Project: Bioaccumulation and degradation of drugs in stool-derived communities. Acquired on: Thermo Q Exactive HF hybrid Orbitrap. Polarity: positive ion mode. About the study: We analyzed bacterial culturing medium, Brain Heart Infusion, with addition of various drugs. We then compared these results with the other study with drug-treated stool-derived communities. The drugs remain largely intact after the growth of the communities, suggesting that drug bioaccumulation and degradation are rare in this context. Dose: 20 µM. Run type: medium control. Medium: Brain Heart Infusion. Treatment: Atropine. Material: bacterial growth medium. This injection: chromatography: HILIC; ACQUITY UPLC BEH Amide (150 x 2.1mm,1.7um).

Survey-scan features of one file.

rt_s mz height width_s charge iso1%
165 231.111 1.7e6 2 - -
165 263.114 1.4e6 2 - -
165 543.277 1.3e6 2 1 34
165 375.239 1.0e6 2 - -
165 328.198 8.6e5 2 - -
165 474.328 6.4e5 2 - -
165 265.130 5.7e5 2 - -
165 279.145 5.6e5 3 - -
165 242.125 5.5e5 2 - -
165 227.139 4.6e5 3 - -
165 79.023 3.5e5 2 - -
165 319.715 3.5e5 3 - -
166 359.265 4.4e6 6 - -
166 336.228 4.4e6 2 1 18
166 437.251 3.6e6 5 1 22
166 345.250 3.2e6 2 - -
166 360.150 2.5e6 2 - -
166 422.249 2.2e6 2 - -
166 357.250 2.2e6 4 1 18
166 557.366 1.7e6 2 1 30
166 446.224 1.5e6 2 - -
166 687.332 1.3e6 2 2 62
166 659.336 1.2e6 2 - -
166 562.272 1.1e6 2 - -
166 179.128 1.1e6 3 - -
166 385.256 1.0e6 5 - -
166 718.361 7.3e5 2 - -
166 295.249 6.3e5 2 - -
166 326.135 5.9e5 2 - -
166 212.103 5.7e5 8 - -
166 429.730 5.5e5 3 - -
166 674.299 5.2e5 2 - -
166 363.187 5.1e5 4 - -
166 280.167 4.2e5 3 - -
166 490.251 4.1e5 7 - -
166 417.290 3.8e5 4 - -
166 655.364 3.7e5 2 - -
166 155.093 3.6e5 2 - -
166 465.165 3.9e6 2 1 26
166 142.097 3.5e6 2 - -
166 374.689 3.5e6 2 - -
166 375.188 2.9e6 5 - -
166 368.230 2.6e6 2 1 26
166 233.149 1.9e6 2 - -
166 304.161 1.3e6 2 - -
166 653.361 1.2e6 2 - -
166 357.188 1.2e6 3 - -
166 287.117 1.2e6 2 - -
166 499.259 8.1e5 2 - -
166 170.165 7.6e5 2 - -
166 647.324 5.0e5 2 - -
166 404.755 4.9e5 2 - -
166 601.319 4.7e5 2 - -
166 410.158 4.2e5 3 - -
166 557.293 3.8e5 5 - -
167 149.027 4.2e6 2 - -
167 104.107 3.5e6 2 - -
167 253.093 2.7e6 2 - -
167 376.171 2.5e6 5 - -
167 383.204 1.8e6 3 - -
167 188.035 1.2e6 2 - -
167 303.145 8.9e5 2 - -
167 180.087 7.7e5 4 - -
167 334.143 7.2e5 4 - -
167 167.053 6.2e5 2 - -
167 253.129 5.2e5 4 - -
167 274.176 4.2e5 3 - -
167 386.167 3.3e5 2 - -
167 364.161 2.2e6 2 - -
167 231.097 1.9e6 2 - -
167 722.317 1.6e6 2 - -
167 487.217 1.5e6 2 - -
167 502.250 1.2e6 3 - -
167 693.248 8.5e5 2 - -
167 230.186 4.3e6 2 1 11
167 340.198 3.5e6 3 - -
167 389.203 2.9e6 2 - -
167 545.308 2.8e6 2 - -
167 656.380 2.7e6 2 1 48
167 519.229 2.5e6 2 - -
167 274.092 1.9e6 4 - -
167 198.124 1.6e6 2 - -
167 328.693 1.5e6 2 - -
167 265.085 1.3e6 3 - -
167 612.301 1.2e6 1 - -
167 361.198 1.1e6 3 - -
167 423.260 1.1e6 3 - -
167 333.165 8.6e5 2 - -
167 98.984 7.5e5 2 - -
167 650.366 7.4e5 5 2 81
167 523.226 5.4e5 2 - -
168 184.073 3.7e6 2 - -
168 125.000 2.4e6 2 - -
168 263.106 2.4e6 3 - -
168 329.182 2.1e6 2 - -
168 252.171 1.9e6 3 - -
168 64.778 1.3e6 2 - -
168 259.276 1.1e6 2 - -
168 256.952 1.1e6 2 - -
168 467.261 1.0e6 2 - -
168 64.779 9.9e5 2 - -
168 360.269 8.7e5 2 - -
168 457.240 7.2e5 3 - -
168 296.066 6.3e5 2 - -
168 577.281 5.0e5 2 - -
168 316.162 4.0e5 3 - -
168 217.107 3.4e5 7 - -
168 109.069 3.5e6 2 - -
168 551.286 2.5e6 1 - -
168 477.219 2.3e6 2 - -
168 325.043 1.3e6 3 - -
168 227.103 1.1e6 3 - -
168 303.155 1.0e6 2 - -
168 606.261 9.8e5 2 - -
168 442.277 9.0e5 3 - -
168 440.225 8.2e5 2 - -
168 608.296 8.0e5 2 - -
168 433.193 7.9e5 3 - -
168 573.288 7.8e5 2 - -
168 394.128 7.5e5 1 - -
168 836.927 5.5e5 2 - -
168 261.194 4.5e5 5 - -
168 241.129 4.2e5 5 - -
168 104.917 3.4e5 3 - -
168 333.192 2.7e6 2 1 20
168 83.061 1.6e6 2 - -
168 239.139 9.5e5 3 - -
168 780.497 9.4e5 2 - -
168 292.150 9.4e5 2 - -
168 61.032 8.6e5 2 - -
168 61.033 7.4e5 2 - -
168 65.050 5.7e5 5 - -
168 72.051 5.4e5 5 - -
168 158.118 5.1e5 14 - -
168 546.311 5.0e5 3 - -
168 424.219 4.7e5 2 - -
168 415.226 4.7e5 3 - -
168 504.230 4.0e5 5 - -
168 482.309 3.4e5 6 - -
169 319.140 2.4e6 2 - -
169 362.156 2.3e6 3 - -
169 588.299 2.0e6 2 - -
169 274.140 1.2e6 6 - -
169 398.204 1.2e6 2 - -
169 408.198 9.0e5 5 - -
169 346.161 7.3e5 3 - -
169 226.155 6.6e5 3 - -
169 360.244 5.5e5 8 - -
169 63.203 5.2e5 2 - -
169 72.050 5.2e5 5 - -
169 359.156 5.0e5 1 - -
169 631.323 3.7e6 2 1 34
169 270.164 2.9e6 4 - -
169 428.287 1.8e6 3 - -
169 302.135 1.7e6 3 - -
169 199.083 1.6e6 2 - -
169 248.124 1.4e6 3 - -
169 453.245 1.1e6 3 - -
169 436.240 1.1e6 3 - -
169 74.024 1.0e6 4 - -
169 531.277 9.9e5 3 - -
169 150.076 9.2e5 2 - -
169 131.034 8.7e5 1 - -
169 239.150 8.6e5 2 - -
169 387.199 8.2e5 1 - -
169 65.049 7.3e5 5 - -
169 98.024 7.2e5 2 - -
169 299.100 5.7e5 3 - -
169 70.029 5.3e5 2 - -
170 188.176 3.7e6 2 - -
170 151.079 3.1e6 2 - -
170 385.129 2.7e6 2 - -
170 389.250 2.6e6 3 1 19
170 201.087 2.3e6 2 - -
170 678.320 1.8e6 2 1 42
170 149.057 1.7e6 1 - -
170 620.277 1.7e6 2 1 31
170 275.125 1.6e6 3 - -
170 134.058 1.0e6 1 - -
170 370.209 7.8e5 8 - -
170 136.062 6.8e5 7 - -
170 155.043 6.6e5 2 - -
170 85.029 5.7e5 3 - -
170 259.129 5.6e5 1 - -
170 483.257 5.3e5 4 - -
170 156.077 5.3e5 4 - -
170 343.161 4.7e5 2 - -
170 167.090 3.7e5 8 - -
170 359.240 3.6e6 4 - -
170 283.650 1.7e6 2 2 27
170 343.172 1.6e6 2 - -
170 359.192 1.2e6 2 - -
170 162.076 1.1e6 4 - -
170 393.225 1.1e6 2 - -
170 289.151 1.1e6 6 - -
170 419.177 1.0e6 2 - -
170 218.186 8.4e5 2 - -
170 189.087 8.2e5 2 - -
170 186.124 6.7e5 2 - -
170 422.240 5.4e5 2 - -
